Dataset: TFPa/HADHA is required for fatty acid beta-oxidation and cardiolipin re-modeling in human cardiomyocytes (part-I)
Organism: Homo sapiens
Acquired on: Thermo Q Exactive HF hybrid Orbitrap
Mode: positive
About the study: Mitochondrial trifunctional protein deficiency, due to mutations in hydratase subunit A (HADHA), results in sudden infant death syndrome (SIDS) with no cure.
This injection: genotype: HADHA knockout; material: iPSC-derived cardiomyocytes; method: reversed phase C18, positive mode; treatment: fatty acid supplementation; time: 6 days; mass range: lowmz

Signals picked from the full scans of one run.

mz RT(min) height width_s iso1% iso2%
662.5119 4.01 2.8e5 4 51 -
323.1965 4.01 2.7e5 44 - -
614.4102 4.01 1.9e5 5 - -
213.2304 4.02 2.0e5 6 - -
819.5147 4.03 5.2e5 4 48 -
363.2892 4.03 4.1e5 5 26 -
214.1087 4.03 1.9e5 8 - -
814.5593 4.03 6.5e5 5 - -
1175.7019 4.04 3.4e5 3 74 32
1153.7202 4.05 5.3e5 3 77 27
778.5380 4.05 3.1e5 5 - -
843.5138 4.05 3.1e5 4 54 11
283.2743 4.05 2.1e5 43 - -
675.5437 4.06 2.4e6 3 46 10
712.5278 4.06 4.7e5 3 39 -
838.5590 4.06 4.6e5 4 54 18
697.5258 4.06 3.8e5 3 36 -
547.5200 4.06 2.4e5 7 50 -
385.2735 4.06 1.8e5 3 - -
798.2628 4.06 1.8e5 3 - -
367.2673 4.06 5.5e5 46 13 -
722.5343 4.06 4.3e5 3 39 9
594.4490 4.06 2.4e5 3 - -
779.5407 4.07 1.9e5 4 - -
381.2830 4.08 2.7e5 26 - -
702.5068 4.08 2.4e5 4 51 -
776.2322 4.09 9.7e5 3 76 56
130.1613 4.09 3.3e5 6 - -
719.5702 4.09 2.8e5 3 60 -
793.4981 4.09 2.0e5 4 - -
729.5265 4.10 2.3e5 4 - -
531.4880 4.10 2.0e5 2 23 -
187.0616 4.10 6.0e5 49 - -
214.0705 4.10 1.8e5 3 - -
211.1935 4.11 3.6e5 15 - -
226.9512 4.11 2.9e5 15 - -
142.0039 4.12 2.1e5 21 - -
352.2482 4.13 4.2e5 44 - -
338.2327 4.13 2.5e5 39 34 -
617.7168 4.13 1.8e5 3 - -
791.4809 4.13 5.1e5 3 34 -
311.2580 4.13 3.6e5 5 - -
363.2894 4.13 2.5e5 4 37 -
772.5488 4.13 2.2e5 3 46 -
522.4643 4.13 1.9e5 2 - -
764.5432 4.14 1.3e6 4 42 12
804.5537 4.14 1.2e6 3 48 17
769.4989 4.14 9.0e5 3 45 13
747.5165 4.14 7.8e5 4 40 -
313.2735 4.14 6.9e5 5 23 -
435.3597 4.14 3.2e5 3 26 -
545.5042 4.14 2.2e5 3 - -
819.5145 4.15 9.9e5 3 45 15
723.5411 4.15 5.5e5 3 51 -
841.4963 4.15 4.8e5 3 40 -
214.1018 4.16 8.8e5 46 - -
216.0944 4.16 6.4e5 87 - -
561.5351 4.16 2.2e5 3 - -
463.3783 4.17 3.4e5 3 - -
538.3678 4.17 3.2e5 5 - -
480.4042 4.17 3.1e5 2 - -
678.5068 4.17 2.5e6 4 39 10
361.2734 4.17 1.6e6 3 22 -
797.5319 4.17 9.3e5 4 52 16
755.5411 4.17 2.8e5 6 - -
779.5215 4.17 2.2e5 4 - -
942.4622 4.18 1.5e6 4 66 14
984.5087 4.18 1.1e6 3 78 27
788.5437 4.18 4.9e5 2 50 -
778.5376 4.18 4.3e5 3 - -
719.5702 4.18 2.3e5 3 - -
537.3289 4.18 2.2e5 2 - -
1054.4231 4.18 1.9e5 6 - -
836.9580 4.18 1.9e5 3 - -
217.3392 4.19 1.3e6 3 18 -
840.5746 4.19 1.0e6 3 53 20
217.3460 4.19 7.9e5 3 - -
217.5900 4.19 7.4e5 3 - -
928.4358 4.19 6.5e5 4 55 -
221.5956 4.19 5.9e5 3 - -
927.4256 4.19 5.6e5 4 - -
217.5968 4.19 4.5e5 3 - -
907.3279 4.19 4.4e5 4 64 -
221.6025 4.19 3.7e5 3 - -
221.8465 4.19 3.4e5 3 - -
845.5296 4.19 2.6e5 3 27 -
221.8533 4.19 2.2e5 2 - -
780.5544 4.20 1.0e6 3 - -
457.3885 4.20 9.1e5 3 41 -
387.2892 4.20 6.4e5 3 - -
823.5483 4.20 3.7e5 3 69 -
304.2119 4.20 3.4e5 2 - -
998.5231 4.20 2.5e5 3 - -
239.1152 4.20 2.1e5 3 - -
1024.4791 4.20 2.6e5 4 - -
599.2326 4.20 2.3e5 2 - -
367.3357 4.20 1.8e5 2 - -
755.5193 4.22 9.8e5 3 59 18
935.7519 4.22 6.6e5 3 64 -
559.5197 4.22 8.0e5 4 37 -
502.4462 4.22 7.0e5 4 33 -
447.3467 4.22 5.4e5 17 29 -
860.6380 4.22 2.6e5 2 65 -
545.5036 4.22 2.6e5 2 - -
737.5119 4.22 1.9e5 3 - -
265.1435 4.22 1.8e5 8 - -
158.1539 4.22 1.8e5 29 - -
817.4963 4.23 1.3e6 3 50 -
469.3651 4.23 7.0e5 3 29 -
784.5850 4.23 6.8e5 4 44 -
818.5908 4.23 4.4e5 3 55 -
448.3904 4.23 4.2e5 3 30 -
856.3045 4.23 1.8e5 3 - -
214.1013 4.24 7.8e5 4 - -
492.4405 4.24 3.4e5 3 - -
427.3780 4.25 4.4e5 4 - -
444.4046 4.25 3.7e5 4 29 -
728.5227 4.25 1.2e6 5 46 -
383.3306 4.25 3.0e5 4 39 -
854.5704 4.25 2.7e5 3 - -
198.1767 4.25 2.3e5 4 - -
549.4878 4.25 2.0e5 4 48 -
677.5590 4.26 3.7e5 4 40 -
726.5050 4.26 3.6e5 5 - -
171.1491 4.27 6.9e5 251 - -
125.1073 4.27 2.8e5 22 - -
805.5580 4.27 2.1e5 3 - -
734.5707 4.27 2.1e5 2 51 -
881.5148 4.28 2.3e6 4 50 19
859.5330 4.28 2.1e6 4 48 15
903.4974 4.28 7.2e5 4 52 15
748.5489 4.28 7.1e5 6 55 -
776.5194 4.29 1.0e6 4 44 -
447.3831 4.29 4.4e5 3 - -
727.5081 4.29 1.9e5 4 - -
547.5195 4.29 1.7e6 3 39 10
188.0547 4.29 3.7e5 24 - -
492.4045 4.30 6.2e5 22 49 -
281.1649 4.30 4.9e5 76 - -
283.2743 4.30 2.6e5 21 - -
464.3733 4.30 2.5e5 15 - -
810.6006 4.30 2.2e5 4 - -
214.0800 4.31 1.1e6 24 - -
219.0474 4.31 5.2e5 67 - -
214.0704 4.31 2.5e5 7 - -
142.0038 4.31 2.1e5 3 - -
760.5850 4.32 5.4e5 4 54 -
857.5149 4.32 4.7e5 5 40 -
930.5157 4.32 3.8e5 5 - -
365.3048 4.32 3.0e5 5 - -
130.1613 4.32 2.9e5 16 - -
573.5353 4.32 2.6e5 2 22 -
774.5650 4.32 1.5e6 4 41 15
200.0737 4.32 5.6e5 24 - -
800.5819 4.32 3.5e5 4 67 -
152.0472 4.32 3.2e5 23 - -
711.5403 4.32 2.2e5 3 - -
923.4977 4.32 2.0e5 4 - -
214.1017 4.33 7.0e5 6 - -
233.1120 4.33 3.4e5 22 - -
259.1472 4.33 2.5e5 5 - -
575.5033 4.34 1.2e6 4 38 9
835.5324 4.34 4.7e5 4 40 -
142.0039 4.34 2.1e5 14 - -
930.6046 4.34 2.0e5 3 84 -
445.3675 4.34 1.8e5 3 - -
721.5857 4.35 9.2e5 3 38 -
852.5589 4.35 9.1e5 5 53 -
236.1675 4.35 9.0e5 22 - -
929.5122 4.35 5.9e5 5 - -
708.5535 4.35 5.7e5 3 41 -
187.0575 4.35 4.2e5 23 - -
784.5119 4.35 3.5e5 4 47 -
182.6363 4.35 3.4e5 4 - -
393.2897 4.35 2.9e5 21 - -
742.5381 4.35 2.7e5 3 46 -
840.5741 4.35 2.5e5 4 47 -
214.1007 4.36 6.0e5 3 - -
363.2892 4.36 5.3e5 5 - -
182.6311 4.36 5.2e5 4 - -
323.1965 4.36 2.3e5 20 - -
447.3830 4.36 2.3e5 3 23 -
182.8820 4.36 2.0e5 4 - -
340.2930 4.36 2.0e5 4 - -
184.0734 4.36 1.8e5 4 - -
752.5197 4.37 2.0e6 4 48 -
816.5747 4.37 1.0e6 4 45 -
747.6014 4.37 5.9e5 4 40 -
799.5479 4.37 4.3e5 5 - -
717.2300 4.37 4.2e5 3 54 -
304.2124 4.37 1.8e5 2 - -
830.5691 4.38 1.6e6 4 56 17
821.5308 4.38 5.4e5 6 45 -
716.2291 4.38 4.9e5 3 - -
559.5196 4.38 2.6e5 3 55 -
371.2403 4.38 2.0e5 8 - -
380.2793 4.38 1.4e6 23 - -
214.1010 4.38 5.9e5 6 - -
843.5111 4.38 2.1e5 2 49 -
242.1205 4.39 2.8e5 20 - -
